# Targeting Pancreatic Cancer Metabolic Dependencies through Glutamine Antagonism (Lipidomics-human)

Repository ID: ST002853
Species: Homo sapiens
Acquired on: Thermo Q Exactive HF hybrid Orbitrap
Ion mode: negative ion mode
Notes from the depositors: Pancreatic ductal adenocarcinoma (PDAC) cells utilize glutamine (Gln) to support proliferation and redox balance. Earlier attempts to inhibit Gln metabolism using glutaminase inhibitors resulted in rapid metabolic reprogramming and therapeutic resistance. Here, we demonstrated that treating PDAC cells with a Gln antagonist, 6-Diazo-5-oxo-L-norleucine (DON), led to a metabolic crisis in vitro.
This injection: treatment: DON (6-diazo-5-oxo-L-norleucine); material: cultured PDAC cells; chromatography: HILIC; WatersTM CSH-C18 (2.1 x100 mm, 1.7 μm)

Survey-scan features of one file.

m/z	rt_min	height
77.7540	2.56	1.2e5
121.4726	2.56	9.6e4
738.4895	2.56	9.2e4
378.7441	2.56	9.2e4
392.7595	2.56	9.0e4
807.4995	2.56	8.9e4
671.4639	2.56	8.1e4
698.5551	2.56	7.6e4
279.1483	2.56	7.6e4
379.2627	2.56	7.5e4
364.3579	2.56	7.4e4
355.2269	2.56	7.2e4
686.4735	2.56	7.1e4
844.5668	2.56	6.9e4
370.2771	2.56	6.9e4
376.3215	2.56	6.7e4
764.5611	2.56	5.8e4
305.2479	2.56	5.4e4
393.2786	2.56	5.3e4
702.5423	2.56	5.2e4
79.9556	2.56	4.8e4
239.0731	2.56	4.7e4
77.7555	2.56	4.7e4
728.5564	2.56	4.4e4
77.7472	2.56	4.3e4
77.7173	2.56	4.0e4
121.5371	2.56	4.0e4
86.9647	2.56	3.7e4
77.7208	2.56	3.6e4
121.4860	2.56	3.6e4
77.7874	2.56	3.5e4
93.4773	2.56	3.4e4
121.5596	2.56	3.3e4
77.7355	2.56	3.3e4
121.4441	2.56	3.2e4
697.4765	2.56	3.1e4
730.5363	2.56	2.9e4
674.6419	2.56	2.9e4
759.4984	2.56	2.6e4
173.0820	2.58	1.3e5
